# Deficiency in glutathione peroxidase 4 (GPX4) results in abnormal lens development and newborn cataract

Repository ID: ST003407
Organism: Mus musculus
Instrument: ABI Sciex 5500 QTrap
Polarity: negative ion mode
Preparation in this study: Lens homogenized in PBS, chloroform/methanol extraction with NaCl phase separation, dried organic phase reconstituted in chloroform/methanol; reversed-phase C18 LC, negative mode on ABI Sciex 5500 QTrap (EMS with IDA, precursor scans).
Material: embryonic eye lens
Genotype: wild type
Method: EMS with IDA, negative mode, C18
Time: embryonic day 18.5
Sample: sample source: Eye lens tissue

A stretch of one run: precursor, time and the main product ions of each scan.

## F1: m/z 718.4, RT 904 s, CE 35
{"peak_list": [[254.6,1000],[328.3,177],[352.3,824],[355.6,221],[373.4,118],[384.5,147],[389.0,147],[396.5,177],[406.6,162],[410.4,118],[422.4,368],[428.3,118],[434.8,103],[461.6,309],[550.8,162],[590.8,132],[598.6,294],[618.5,118]]}

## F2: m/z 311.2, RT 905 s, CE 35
{"peak_list": [[182.3,224],[186.8,93],[187.2,117],[202.5,117],[204.4,190],[206.4,298],[210.5,122],[222.7,107],[224.1,112],[226.4,263],[230.6,141],[242.5,303],[244.4,234],[246.2,132],[250.3,332],[264.4,195],[270.3,483],[290.3,1000]]}

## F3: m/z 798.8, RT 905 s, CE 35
{"peak_list": [[308.6,1000],[312.5,444],[360.5,444],[380.5,822],[422.5,533],[448.7,444],[464.4,867],[474.4,578],[486.0,667],[510.3,711],[550.4,667],[552.6,578],[558.6,556],[572.5,600],[630.5,533],[634.7,444],[758.8,644],[778.7,778]]}

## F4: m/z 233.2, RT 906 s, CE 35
{"peak_list": [[124.6,136],[128.4,318],[148.8,34],[164.3,114],[168.7,136],[172.3,682],[184.3,91],[185.3,216],[186.4,1000],[204.1,409],[212.4,466],[214.4,148]]}

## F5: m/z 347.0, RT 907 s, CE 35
{"peak_list": [[130.2,62],[196.3,222],[198.4,490],[202.5,131],[222.4,62],[240.4,863],[242.3,78],[246.5,92],[258.2,150],[266.3,186],[283.2,255],[286.3,157],[298.4,219],[300.6,157],[302.4,232],[306.4,1000],[326.5,611],[327.7,98]]}

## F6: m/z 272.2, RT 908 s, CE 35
{"peak_list": [[140.4,104],[152.4,208],[158.2,104],[167.2,519],[179.4,143],[183.2,143],[185.3,286],[186.1,208],[187.2,156],[192.3,130],[201.2,545],[207.7,104],[225.5,871],[231.5,1000],[244.5,312],[251.4,545],[253.4,286],[269.3,130]]}

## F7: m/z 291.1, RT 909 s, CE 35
{"peak_list": [[158.3,81],[166.3,174],[182.4,81],[184.3,91],[186.4,1000],[202.4,107],[204.4,114],[206.5,460],[210.5,292],[222.1,161],[226.3,60],[230.3,265],[242.2,107],[246.2,84],[250.3,191],[262.5,755],[270.4,447],[291.3,77]]}

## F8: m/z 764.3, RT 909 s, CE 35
{"peak_list": [[254.6,985],[300.8,110],[327.1,118],[341.8,154],[349.4,140],[376.7,154],[388.4,110],[406.4,147],[447.8,331],[465.7,1000],[539.4,118],[553.7,198],[563.1,169],[575.4,103],[703.6,103],[704.3,544],[718.3,382],[723.8,323]]}

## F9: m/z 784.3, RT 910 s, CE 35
{"peak_list": [[328.4,474],[345.7,474],[354.4,710],[364.4,553],[388.4,631],[414.6,474],[432.8,763],[455.3,474],[472.6,474],[481.4,474],[483.6,869],[506.6,763],[519.6,842],[577.7,869],[605.5,500],[643.4,474],[677.6,553],[723.7,1000]]}

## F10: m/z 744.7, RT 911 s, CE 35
{"peak_list": [[254.6,1000],[280.6,802],[309.2,122],[310.6,116],[384.5,186],[392.6,163],[440.5,291],[479.9,134],[498.2,134],[500.6,343],[505.6,221],[520.6,285],[528.5,134],[560.5,186],[599.8,128],[600.4,145],[624.6,134],[744.6,506]]}

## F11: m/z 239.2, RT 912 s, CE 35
{"peak_list": [[108.5,81],[134.4,50],[136.3,52],[150.6,105],[152.3,107],[154.3,735],[166.5,144],[168.1,18],[170.3,105],[174.3,78],[178.4,105],[190.2,99],[194.5,1000],[196.3,304],[197.1,13],[198.3,262],[210.5,68],[218.5,251]]}

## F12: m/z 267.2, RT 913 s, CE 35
{"peak_list": [[110.4,164],[116.2,219],[152.3,151],[164.4,233],[178.3,205],[180.3,233],[182.7,575],[198.4,671],[202.1,370],[204.2,110],[206.3,795],[208.7,384],[216.4,466],[218.4,507],[226.4,986],[238.2,164],[246.4,1000],[251.7,657]]}

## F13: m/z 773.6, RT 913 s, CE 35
{"peak_list": [[280.7,1000],[281.7,412],[282.9,353],[308.6,294],[314.4,441],[385.8,441],[401.4,235],[409.3,382],[413.2,235],[438.6,206],[455.3,206],[458.6,353],[461.6,265],[472.2,471],[487.5,265],[529.5,353],[549.5,353],[556.5,441]]}

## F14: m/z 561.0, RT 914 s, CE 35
{"peak_list": [[302.7,452],[310.2,478],[316.4,591],[336.5,1000],[356.4,931],[370.4,417],[374.3,435],[376.5,652],[396.4,974],[414.4,591],[416.4,739],[440.3,461],[456.4,452],[460.4,626],[480.5,896],[500.5,818],[520.6,635],[540.5,878]]}

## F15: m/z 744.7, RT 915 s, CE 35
{"peak_list": [[254.7,407],[280.7,857],[282.5,143],[340.1,243],[372.5,171],[418.8,214],[479.6,179],[505.7,143],[580.7,271],[604.7,229],[618.6,171],[620.8,157],[624.6,286],[644.7,179],[664.7,264],[684.6,386],[724.7,343],[744.6,1000]]}

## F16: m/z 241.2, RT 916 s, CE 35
{"peak_list": [[100.2,106],[116.2,636],[130.7,111],[132.5,686],[136.3,249],[154.1,101],[156.3,346],[172.4,166],[176.3,148],[178.3,120],[180.3,235],[182.2,244],[192.4,161],[195.2,37],[196.4,318],[197.5,184],[200.5,410],[220.4,1000]]}

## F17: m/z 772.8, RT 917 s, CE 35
{"peak_list": [[280.7,1000],[282.5,258],[283.1,661],[310.6,419],[360.4,484],[408.4,290],[498.6,532],[534.5,387],[540.9,258],[568.5,371],[570.7,258],[608.7,355],[648.7,274],[652.6,290],[713.0,323],[714.8,355],[752.9,548],[772.7,822]]}

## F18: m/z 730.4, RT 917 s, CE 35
{"peak_list": [[254.4,629],[254.9,500],[311.4,155],[338.4,414],[352.7,241],[365.4,181],[378.3,241],[402.4,250],[442.4,181],[487.7,172],[491.9,1000],[494.4,190],[582.5,216],[584.7,388],[606.7,164],[610.6,155],[630.6,207],[730.7,776]]}

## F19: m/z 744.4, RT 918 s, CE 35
{"peak_list": [[254.6,640],[280.5,1000],[281.6,131],[282.7,131],[308.5,262],[334.2,107],[369.5,164],[392.4,131],[415.6,164],[442.6,98],[471.6,98],[479.8,254],[507.5,147],[537.4,172],[540.5,123],[567.4,147],[703.5,131],[744.1,812]]}

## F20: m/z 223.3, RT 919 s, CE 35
{"peak_list": [[108.2,60],[116.2,631],[130.3,143],[134.3,95],[147.2,60],[154.4,214],[156.4,71],[158.5,298],[159.1,71],[162.2,71],[178.6,405],[179.2,202],[182.5,1000],[183.0,131],[184.2,60],[194.4,869],[202.4,917],[204.7,71]]}

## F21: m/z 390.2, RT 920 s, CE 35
{"peak_list": [[197.6,260],[219.3,202],[240.9,161],[241.7,116],[283.3,244],[301.4,388],[303.5,298],[305.4,211],[306.5,157],[309.5,500],[319.6,322],[321.5,347],[327.6,136],[329.5,1000],[343.5,256],[349.5,736],[369.4,913],[390.4,161]]}

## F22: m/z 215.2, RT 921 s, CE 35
{"peak_list": [[136.3,77],[154.2,1000],[155.5,280],[156.4,804],[157.3,208],[194.2,179]]}

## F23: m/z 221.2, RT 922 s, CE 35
{"peak_list": [[116.5,90],[124.4,124],[132.2,135],[136.3,191],[146.2,169],[152.4,393],[154.3,1000],[156.3,612],[160.4,112],[172.4,292],[176.5,185],[177.0,146],[180.3,427],[192.4,680],[200.5,376],[201.3,208],[202.9,90],[221.5,107]]}

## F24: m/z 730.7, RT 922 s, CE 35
{"peak_list": [[254.5,734],[416.4,290],[442.5,204],[466.4,296],[473.9,278],[486.6,179],[491.9,488],[506.6,296],[528.4,204],[546.4,333],[550.4,222],[566.5,278],[590.5,376],[630.5,210],[650.7,191],[690.6,432],[710.7,364],[730.8,1000]]}

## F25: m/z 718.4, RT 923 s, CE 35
{"peak_list": [[254.6,1000],[311.8,75],[321.6,90],[328.6,136],[386.5,116],[396.6,80],[414.3,75],[422.5,161],[454.5,126],[494.6,105],[532.4,80],[534.6,206],[554.7,95],[657.9,110],[658.7,296],[678.7,105],[698.8,261],[718.5,653]]}

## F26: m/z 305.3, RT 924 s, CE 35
{"peak_list": [[156.3,285],[180.3,480],[196.3,245],[198.4,1000],[200.4,308],[204.4,186],[216.5,217],[220.3,366],[221.4,262],[224.4,271],[236.2,136],[240.3,344],[244.4,434],[258.5,177],[264.4,806],[284.4,561],[286.4,190],[305.3,149]]}

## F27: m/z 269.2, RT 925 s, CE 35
{"peak_list": [[140.9,90],[144.3,129],[160.3,101],[164.3,534],[180.5,174],[182.5,135],[184.4,129],[188.4,298],[198.6,219],[204.4,242],[206.8,135],[208.5,365],[220.5,253],[222.6,219],[228.4,1000],[248.4,949],[249.1,146],[250.5,129]]}

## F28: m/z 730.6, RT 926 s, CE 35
{"peak_list": [[254.7,500],[302.4,635],[306.5,442],[324.2,289],[398.1,308],[402.7,289],[436.3,346],[440.5,365],[444.5,365],[446.5,519],[491.9,846],[506.4,1000],[524.5,481],[544.6,346],[546.5,615],[566.7,519],[590.7,385],[630.8,808]]}

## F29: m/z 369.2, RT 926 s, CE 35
{"peak_list": [[176.3,109],[178.4,113],[206.6,102],[244.4,277],[264.4,309],[268.3,185],[282.4,105],[288.4,118],[300.3,126],[302.3,107],[306.2,81],[306.8,74],[308.3,691],[310.6,133],[320.3,76],[328.4,1000],[340.5,148],[348.5,556]]}

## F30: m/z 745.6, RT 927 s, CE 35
{"peak_list": [[255.8,428],[280.6,531],[281.8,326],[322.2,286],[328.5,245],[342.4,265],[347.5,408],[370.1,245],[398.2,224],[428.5,531],[434.6,286],[441.5,286],[455.2,490],[480.6,265],[497.0,612],[524.4,367],[541.6,306],[745.5,1000]]}

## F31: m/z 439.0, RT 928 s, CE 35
{"peak_list": [[248.3,185],[290.4,225],[308.3,193],[312.2,153],[314.3,301],[318.4,442],[322.5,157],[332.4,169],[334.4,414],[338.4,550],[352.4,241],[354.4,281],[358.4,647],[374.4,237],[376.8,273],[378.4,1000],[398.3,823],[418.4,972]]}

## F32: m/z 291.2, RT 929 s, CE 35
{"peak_list": [[126.3,217],[155.1,54],[162.6,72],[164.3,54],[166.3,350],[186.3,1000],[190.2,42],[202.3,139],[204.1,120],[204.6,115],[206.4,247],[210.4,157],[222.3,145],[230.4,253],[246.4,145],[250.3,169],[262.6,838],[270.2,627]]}

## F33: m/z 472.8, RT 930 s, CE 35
{"peak_list": [[308.5,28],[316.4,61],[328.5,143],[344.5,25],[346.3,26],[348.5,49],[352.4,44],[364.5,25],[372.5,33],[384.5,22],[386.5,28],[388.4,32],[392.3,101],[406.4,22],[412.4,79],[432.4,56],[452.5,92],[472.7,1000]]}

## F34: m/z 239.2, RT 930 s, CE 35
{"peak_list": [[106.2,93],[134.3,128],[136.2,128],[150.3,140],[153.6,186],[154.2,930],[155.0,209],[166.6,523],[170.6,244],[178.3,651],[190.2,349],[194.5,1000],[195.3,546],[196.3,512],[196.9,105],[198.4,581],[200.9,140],[218.6,814]]}

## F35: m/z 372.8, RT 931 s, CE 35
{"peak_list": [[180.3,169],[192.5,126],[226.4,90],[228.4,259],[248.3,461],[249.1,93],[254.5,96],[268.3,286],[272.4,241],[304.5,205],[306.3,87],[308.4,172],[310.2,84],[312.4,786],[324.3,99],[332.4,1000],[352.4,650],[354.2,99]]}

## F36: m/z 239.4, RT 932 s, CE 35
{"peak_list": [[110.3,77],[124.5,63],[130.0,35],[153.4,46],[154.3,516],[155.2,70],[166.5,140],[170.4,137],[177.9,74],[181.3,63],[190.2,112],[194.5,1000],[196.4,505],[198.3,46],[199.2,42],[219.1,102],[239.2,274],[239.6,126]]}

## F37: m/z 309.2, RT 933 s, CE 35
{"peak_list": [[116.3,136],[151.2,88],[162.3,95],[204.4,1000],[208.8,347],[209.6,150],[219.2,82],[220.3,354],[223.2,54],[224.3,327],[228.5,354],[237.1,102],[240.8,20],[244.5,245],[248.3,388],[267.9,82],[268.5,462],[288.4,551]]}

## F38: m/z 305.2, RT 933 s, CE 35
{"peak_list": [[154.4,339],[156.3,85],[180.2,237],[196.4,203],[197.4,186],[198.3,669],[199.3,119],[200.4,313],[204.3,161],[220.4,1000],[224.3,110],[236.5,254],[239.2,68],[240.4,186],[244.4,754],[264.4,865],[276.3,85],[284.5,525]]}

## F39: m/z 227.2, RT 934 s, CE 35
{"peak_list": [[132.4,28],[138.7,40],[140.0,28],[140.4,184],[142.3,580],[142.8,32],[158.4,160],[162.4,1000],[166.4,100],[168.3,104],[178.3,160],[182.6,128],[184.8,112],[186.3,188],[198.7,40],[206.5,384],[207.3,40],[208.7,136]]}

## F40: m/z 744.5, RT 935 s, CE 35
{"peak_list": [[112.4,133],[254.6,362],[280.6,1000],[282.8,169],[320.4,72],[352.5,90],[407.6,72],[456.4,108],[479.6,187],[518.5,115],[528.7,84],[540.6,78],[548.5,90],[600.3,241],[604.5,84],[698.3,145],[744.2,133],[744.8,247]]}

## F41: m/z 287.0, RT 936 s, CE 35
{"peak_list": [[116.3,192],[132.4,1000],[154.4,49],[166.4,36],[174.2,33],[182.5,333],[198.5,38],[202.5,182],[206.5,67],[216.5,51],[218.4,82],[220.4,44],[226.3,200],[238.2,31],[240.5,190],[242.7,49],[246.4,156],[266.3,528]]}

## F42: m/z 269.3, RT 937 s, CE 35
{"peak_list": [[116.2,161],[136.2,78],[164.4,149],[180.6,153],[182.3,149],[188.5,188],[196.4,110],[200.4,82],[204.2,129],[206.3,98],[208.7,90],[220.3,192],[222.6,110],[224.4,106],[228.3,577],[229.2,71],[248.3,1000],[269.7,129]]}

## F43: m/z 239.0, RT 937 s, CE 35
{"peak_list": [[108.6,28],[110.3,70],[134.0,63],[150.9,56],[152.9,123],[154.3,553],[166.5,28],[170.3,239],[178.3,56],[190.1,134],[194.6,1000],[195.6,102],[196.3,169],[196.8,84],[198.5,535],[199.1,35],[218.5,271],[222.4,127]]}

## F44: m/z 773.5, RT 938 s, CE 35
{"peak_list": [[308.6,426],[309.7,255],[380.5,213],[387.4,170],[400.9,128],[406.2,128],[436.5,213],[478.4,298],[494.3,255],[509.7,128],[549.7,213],[585.5,255],[587.3,404],[588.4,298],[607.7,192],[753.7,362],[773.2,277],[773.7,1000]]}

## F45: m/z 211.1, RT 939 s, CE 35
{"peak_list": [[121.3,27],[126.2,43],[136.3,1000],[140.3,27],[142.3,256],[146.4,294],[148.3,21],[164.7,37],[166.1,107],[166.8,32],[170.1,59],[170.8,198],[182.4,59],[190.4,256],[208.5,21]]}

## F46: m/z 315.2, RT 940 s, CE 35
{"peak_list": [[127.8,93],[142.2,155],[160.6,310],[170.5,419],[178.5,140],[190.3,403],[196.2,101],[210.3,202],[226.5,512],[230.4,147],[234.4,209],[246.6,93],[254.4,333],[264.5,93],[268.4,550],[272.2,93],[274.4,481],[294.4,1000]]}

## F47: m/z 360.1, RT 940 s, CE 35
{"peak_list": [[195.4,128],[221.2,64],[232.4,106],[233.5,394],[239.6,128],[254.0,96],[255.3,64],[257.5,160],[275.4,500],[299.4,426],[300.5,106],[313.4,85],[316.8,128],[317.4,1000],[319.5,756],[332.0,106],[339.3,628],[341.5,170]]}

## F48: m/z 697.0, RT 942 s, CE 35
{"peak_list": [[316.6,345],[386.4,245],[418.4,245],[432.5,509],[436.3,409],[448.4,236],[450.4,218],[464.5,327],[470.3,227],[472.4,418],[492.3,309],[510.5,318],[512.5,264],[536.3,373],[616.6,818],[656.7,818],[676.8,527],[696.6,1000]]}

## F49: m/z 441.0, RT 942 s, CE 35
{"peak_list": [[261.0,157],[294.4,74],[312.5,74],[314.5,148],[316.4,1000],[320.4,327],[324.5,204],[332.4,164],[336.5,231],[340.4,321],[352.5,179],[356.5,93],[360.4,367],[372.5,142],[376.4,185],[380.4,466],[400.4,611],[420.4,707]]}

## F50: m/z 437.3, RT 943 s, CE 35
{"peak_list": [[218.3,176],[272.3,266],[292.5,275],[304.3,212],[308.4,320],[310.4,248],[312.4,414],[316.3,707],[328.4,212],[332.4,437],[336.5,414],[348.6,243],[352.6,180],[356.4,919],[358.4,203],[376.4,901],[396.4,1000],[416.4,878]]}

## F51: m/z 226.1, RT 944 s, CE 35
{"peak_list": [[117.2,254],[139.3,270],[144.5,254],[155.4,452],[157.5,278],[158.5,500],[161.6,143],[163.9,555],[165.4,603],[167.6,389],[177.4,151],[181.4,373],[182.5,333],[185.6,167],[197.2,262],[205.4,1000],[209.4,563],[226.5,405]]}

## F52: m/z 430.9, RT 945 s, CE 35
{"peak_list": [[194.4,268],[302.5,339],[304.5,457],[306.4,819],[308.5,236],[310.5,283],[316.4,236],[322.3,544],[324.5,252],[326.4,370],[327.3,299],[330.4,465],[344.4,220],[346.7,307],[350.4,441],[370.5,575],[390.4,898],[410.3,1000]]}

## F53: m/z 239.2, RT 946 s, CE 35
{"peak_list": [[126.4,171],[150.2,400],[153.4,357],[154.3,836],[166.7,207],[170.3,150],[174.3,79],[178.5,236],[190.2,250],[194.5,1000],[195.4,86],[196.5,714],[197.3,86],[198.5,450],[210.4,86],[218.3,214],[219.2,29]]}

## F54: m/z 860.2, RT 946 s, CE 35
{"peak_list": [[308.7,146],[310.7,129],[316.5,161],[336.8,216],[337.5,53],[338.8,56],[364.7,135],[418.3,61],[497.4,53],[505.7,53],[518.6,70],[562.0,76],[579.7,58],[635.6,53],[673.2,58],[799.4,228],[800.3,1000],[860.0,96]]}

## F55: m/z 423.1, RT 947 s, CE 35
{"peak_list": [[278.3,407],[292.3,102],[298.3,1000],[299.3,141],[302.4,136],[314.5,130],[316.4,235],[318.5,284],[320.2,196],[322.4,328],[334.4,96],[338.5,122],[342.5,484],[354.5,113],[358.4,100],[362.4,469],[382.4,593],[402.3,672]]}

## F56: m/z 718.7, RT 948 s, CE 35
{"peak_list": [[254.6,563],[342.4,192],[378.5,249],[386.5,205],[400.5,166],[414.3,157],[418.3,162],[424.3,166],[474.5,183],[514.4,336],[538.6,262],[598.6,223],[618.6,371],[638.6,157],[658.7,245],[678.7,245],[698.6,236],[718.6,1000]]}

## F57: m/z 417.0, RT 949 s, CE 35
{"peak_list": [[158.1,114],[244.5,132],[252.5,123],[272.8,136],[288.4,136],[290.4,127],[292.3,145],[308.4,285],[310.6,259],[312.4,439],[316.3,640],[328.4,246],[332.4,241],[336.4,715],[348.6,180],[356.4,982],[376.4,1000],[396.4,684]]}

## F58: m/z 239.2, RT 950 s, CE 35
{"peak_list": [[108.4,102],[140.6,153],[142.4,32],[154.2,1000],[166.6,102],[170.2,122],[170.7,79],[174.5,114],[178.5,366],[190.3,106],[190.9,87],[194.5,835],[196.6,122],[198.3,95],[198.7,63],[211.6,59],[218.4,272],[220.1,83]]}

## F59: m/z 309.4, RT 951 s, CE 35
{"peak_list": [[151.4,142],[164.5,134],[180.4,101],[184.5,98],[201.8,106],[204.4,1000],[208.5,518],[220.7,124],[222.5,183],[224.4,343],[228.4,258],[248.3,353],[249.4,113],[260.4,95],[266.8,72],[268.4,284],[288.4,232],[289.3,98]]}

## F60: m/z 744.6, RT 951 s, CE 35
{"peak_list": [[254.4,456],[280.6,683],[300.8,337],[322.4,287],[362.4,208],[366.4,346],[394.5,267],[406.2,317],[432.5,238],[460.5,277],[480.5,287],[483.4,386],[644.6,238],[664.6,238],[684.6,198],[704.7,337],[724.7,515],[744.9,1000]]}

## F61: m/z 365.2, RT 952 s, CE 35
{"peak_list": [[150.5,106],[192.4,190],[218.6,74],[220.2,208],[225.8,120],[236.3,67],[238.4,67],[240.4,310],[260.5,285],[276.4,275],[296.6,123],[300.5,130],[304.4,1000],[316.3,271],[318.4,85],[320.5,106],[324.3,937],[344.4,968]]}

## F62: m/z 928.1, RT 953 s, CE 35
{"peak_list": [[321.6,246],[328.5,246],[331.3,438],[341.7,386],[371.5,263],[381.3,246],[394.2,281],[402.7,263],[405.4,351],[419.2,421],[431.4,316],[515.5,421],[544.5,351],[555.4,298],[724.0,368],[783.6,351],[807.6,316],[927.8,1000]]}

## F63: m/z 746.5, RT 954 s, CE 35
{"peak_list": [[254.5,1000],[282.7,700],[327.5,210],[330.5,290],[332.6,260],[418.3,430],[426.4,210],[476.7,200],[482.5,610],[486.6,450],[556.6,390],[582.6,300],[626.7,200],[640.6,200],[646.6,220],[686.6,400],[726.7,390],[746.4,860]]}

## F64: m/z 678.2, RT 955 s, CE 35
{"peak_list": [[341.3,400],[351.1,700],[365.4,400],[372.7,600],[387.4,800],[407.2,666],[439.6,500],[443.6,467],[491.4,467],[493.5,967],[513.5,1000],[533.5,367],[577.6,866],[597.4,367],[598.5,500],[609.4,367],[617.6,500],[637.6,633]]}

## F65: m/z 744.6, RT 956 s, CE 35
{"peak_list": [[254.9,205],[280.7,205],[304.5,170],[314.6,205],[328.6,239],[332.4,182],[358.3,239],[414.6,170],[452.3,318],[516.6,409],[538.4,432],[554.5,159],[632.8,170],[664.7,159],[684.8,557],[704.6,330],[724.7,318],[744.6,1000]]}

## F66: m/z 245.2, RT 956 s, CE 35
{"peak_list": [[142.2,117],[146.3,51],[152.4,153],[159.9,183],[176.2,153],[178.1,51],[178.7,109],[180.4,928],[181.1,146],[184.5,204],[198.3,95],[200.5,212],[202.5,117],[204.3,1000],[205.0,73],[216.4,409],[224.3,818],[245.2,183]]}

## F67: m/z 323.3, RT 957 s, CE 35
{"peak_list": [[154.3,68],[174.1,134],[192.4,232],[198.4,577],[210.4,104],[214.1,89],[218.3,354],[222.3,202],[234.4,101],[236.4,71],[238.5,143],[242.5,226],[261.6,80],[262.3,387],[282.4,366],[283.1,152],[302.3,1000],[304.4,110]]}

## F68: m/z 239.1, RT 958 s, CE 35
{"peak_list": [[110.1,68],[132.4,95],[134.3,81],[136.2,95],[150.5,54],[153.6,77],[154.2,412],[155.0,154],[166.5,231],[170.3,199],[174.4,77],[178.6,68],[181.8,68],[194.5,1000],[196.4,507],[198.5,222],[218.5,267],[222.5,195]]}

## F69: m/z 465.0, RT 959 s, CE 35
{"peak_list": [[300.3,1000],[316.4,862],[318.4,447],[320.4,573],[328.5,257],[336.4,250],[338.5,316],[340.4,573],[344.4,309],[356.5,322],[358.3,493],[364.3,434],[380.4,204],[384.3,533],[404.5,757],[416.4,309],[424.4,500],[444.4,822]]}

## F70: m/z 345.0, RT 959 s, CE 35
{"peak_list": [[154.3,75],[171.8,12],[196.3,366],[198.1,14],[218.5,20],[236.4,13],[238.4,1000],[256.4,10],[280.5,12],[284.4,24],[298.3,92],[299.1,14],[304.4,68],[316.6,18],[324.4,66]]}

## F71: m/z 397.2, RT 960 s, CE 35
{"peak_list": [[176.3,143],[192.0,314],[204.3,105],[206.3,343],[224.3,124],[228.2,219],[230.8,143],[272.4,171],[296.4,600],[308.5,676],[310.4,448],[312.6,152],[316.5,533],[328.5,229],[334.7,200],[336.4,657],[356.4,781],[376.4,1000]]}

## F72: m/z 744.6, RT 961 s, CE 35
{"peak_list": [[254.7,417],[280.5,417],[281.3,175],[298.3,142],[330.4,150],[368.6,167],[376.6,325],[406.2,200],[426.5,200],[458.4,175],[536.5,225],[540.4,150],[598.7,150],[600.6,383],[621.1,167],[644.7,217],[684.8,475],[744.6,1000]]}

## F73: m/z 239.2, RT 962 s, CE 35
{"peak_list": [[108.2,60],[134.3,49],[154.3,729],[166.3,44],[170.2,259],[174.6,57],[178.4,71],[179.4,38],[191.0,68],[192.6,49],[194.6,1000],[196.5,341],[198.3,306],[218.2,167],[218.7,33],[220.5,109],[222.3,147],[223.5,57]]}

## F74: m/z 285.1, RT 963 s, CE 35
{"peak_list": [[104.2,89],[154.4,148],[178.5,226],[180.4,218],[196.6,89],[200.3,81],[204.9,111],[210.2,259],[210.6,333],[216.4,344],[220.3,156],[222.6,181],[224.1,115],[226.4,118],[236.6,178],[238.4,118],[244.5,611],[264.4,1000]]}
